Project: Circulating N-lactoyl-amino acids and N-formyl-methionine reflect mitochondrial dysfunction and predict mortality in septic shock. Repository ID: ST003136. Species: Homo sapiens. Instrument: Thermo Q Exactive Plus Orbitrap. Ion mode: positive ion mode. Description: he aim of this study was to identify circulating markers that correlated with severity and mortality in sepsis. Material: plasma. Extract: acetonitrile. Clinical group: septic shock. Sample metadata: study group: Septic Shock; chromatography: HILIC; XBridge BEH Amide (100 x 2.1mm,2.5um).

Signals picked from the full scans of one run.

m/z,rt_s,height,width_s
335.725,123,3.7e5,20
207.110,123,3.0e5,12
460.311,123,2.6e5,10
143.118,123,2.3e5,10
388.510,123,2.1e5,14
344.269,123,2.1e5,10
904.589,123,1.7e5,7
173.128,123,1.5e5,10
759.633,123,1.3e5,15
834.598,123,1.1e5,15
126.066,124,1.9e5,13
97.040,124,8.2e4,17
459.279,125,7.5e5,17
476.271,125,4.6e5,15
486.089,125,2.2e5,22
849.772,125,2.0e5,27
476.352,125,1.8e5,7
289.248,125,1.7e5,19
753.306,125,1.6e5,17
298.097,125,1.4e5,15
95.049,125,1.4e5,16
224.076,125,1.0e5,14
127.095,125,8.7e4,6
98.984,125,8.3e4,16
335.223,127,1.1e6,19
874.785,127,1.1e6,39
299.139,127,9.1e5,16
212.118,127,8.1e5,17
696.437,127,7.5e5,20
399.139,127,7.0e5,25
326.709,127,5.5e5,12
289.097,127,4.1e5,14
173.078,127,3.7e5,10
526.292,127,3.5e5,23
348.723,127,3.1e5,17
392.145,127,2.4e5,23
613.340,127,2.1e5,15
740.463,127,2.1e5,19
313.154,127,1.9e5,21
790.621,127,1.4e5,12
186.125,127,1.3e5,8
545.126,127,1.3e5,15
370.295,127,1.2e5,6
800.671,127,1.1e5,14
337.142,127,1.1e5,24
847.756,127,9.4e4,8
547.357,127,9.1e4,13
357.235,128,1.0e6,21
376.143,128,2.2e5,20
250.093,128,2.2e5,8
567.367,128,1.8e5,16
423.275,128,1.4e5,13
148.039,128,9.9e4,24
98.060,128,8.6e4,19
228.232,128,5.6e4,29
147.055,128,5.2e4,25
243.181,129,2.9e5,14
302.244,129,1.7e5,21
118.065,129,9.9e4,25
913.795,129,8.9e4,14
317.056,129,7.7e4,13
880.745,129,7.0e4,34
544.339,130,8.2e5,26
194.066,130,7.3e5,23
379.249,130,5.4e5,21
877.803,130,3.4e5,30
179.143,130,2.3e5,16
416.315,130,2.0e5,31
543.129,130,1.9e5,28
529.114,130,1.7e5,26
903.818,130,1.7e5,23
400.142,130,1.6e5,17
430.064,130,1.4e5,12
850.782,130,1.3e5,39
917.825,130,1.2e5,21
213.122,130,1.2e5,14
548.084,130,1.2e5,14
251.128,130,1.2e5,18
330.264,130,1.1e5,15
531.111,130,1.0e5,19
285.123,130,9.8e4,12
486.197,130,9.2e4,19
72.488,130,8.9e4,14
815.691,130,8.4e4,12
141.066,130,7.1e4,15
239.077,130,5.6e4,9
167.074,131,6.2e5,11
104.071,131,5.8e5,13
307.201,131,5.2e5,15
494.324,131,4.9e5,22
197.084,131,4.6e5,12
261.065,131,4.0e5,27
400.232,131,3.2e5,12
194.104,131,2.8e5,12
401.262,131,2.5e5,17
546.354,131,2.5e5,19
164.074,131,2.5e5,11
510.355,131,2.4e5,20
75.055,131,2.1e5,14
199.081,131,1.7e5,11
100.112,131,1.7e5,63
502.103,131,1.6e5,26
99.055,131,1.6e5,98
415.113,131,1.4e5,18
317.138,131,1.3e5,23
350.070,131,1.2e5,13
166.086,131,1.2e5,12
123.047,131,1.2e5,7
149.063,131,1.1e5,8
542.322,131,1.1e5,19
163.112,131,1.0e5,15
775.288,131,1.0e5,14
527.296,131,9.6e4,18
245.050,131,9.5e4,19
554.393,131,8.2e4,14
534.069,131,8.1e4,21
225.061,131,7.7e4,12
484.311,131,7.5e4,19
462.202,131,7.2e4,15
482.076,131,6.9e4,6
342.264,132,4.2e5,19
302.215,132,3.2e5,12
104.107,132,9.2e4,19
226.082,132,8.3e4,7
189.127,132,5.6e4,19
545.342,134,3.2e5,23
352.165,134,2.0e5,27
480.309,134,1.9e5,25
340.248,134,1.7e5,18
491.151,134,7.5e4,17
135.047,134,6.4e4,6
536.066,134,5.9e4,15
118.068,134,5.5e4,56
503.088,134,5.2e4,18
388.153,135,7.3e5,19
484.092,135,3.4e5,23
416.227,135,3.1e5,11
220.060,135,2.2e5,14
413.228,135,1.6e5,13
196.072,135,1.2e5,13
352.068,135,6.0e4,7
521.017,135,5.7e4,19
353.159,136,1.0e6,22
130.159,136,6.0e5,13
149.096,136,5.6e5,23
335.149,136,5.0e5,20
482.324,136,4.1e5,24
212.164,136,4.0e5,17
328.248,136,3.9e5,19
230.175,136,3.8e5,17
135.080,136,3.0e5,24
274.183,136,3.0e5,19
307.029,136,2.7e5,29
269.059,136,2.7e5,19
107.049,136,2.7e5,24
502.292,136,2.2e5,23
429.073,136,2.1e5,20
311.070,136,1.8e5,19
478.293,136,1.8e5,24
658.287,136,1.7e5,21
154.063,136,1.5e5,14
370.186,136,1.4e5,13
495.327,136,1.4e5,15
123.092,136,1.4e5,19
468.308,136,1.4e5,22
250.126,136,1.3e5,19
219.138,136,1.3e5,23
483.061,136,1.1e5,25
496.378,136,1.0e5,8
429.223,136,9.7e4,14
314.142,136,9.1e4,22
496.302,136,9.0e4,12
486.237,136,8.3e4,21
115.050,136,7.7e4,13
329.183,136,7.3e4,15
295.122,136,6.6e4,8
120.081,136,6.5e4,30
339.236,136,5.5e4,18
511.359,136,4.9e4,7
95.086,136,4.9e4,14
409.126,137,1.2e6,23
130.086,137,1.0e6,12
177.066,137,6.1e5,14
224.067,137,5.6e5,12
505.042,137,3.6e5,27
365.254,137,1.2e5,14
339.134,137,7.9e4,12
223.105,137,6.4e4,17
141.018,137,6.1e4,20
112.076,137,6.0e4,10
180.102,137,5.9e4,17
414.322,137,5.3e4,15
110.035,138,1.7e5,12
153.061,138,1.1e5,11
371.139,138,6.4e4,16
242.090,138,5.6e4,11
127.050,138,5.2e4,13
154.050,139,9.3e5,11
335.067,139,1.9e5,17
242.077,139,1.7e5,12
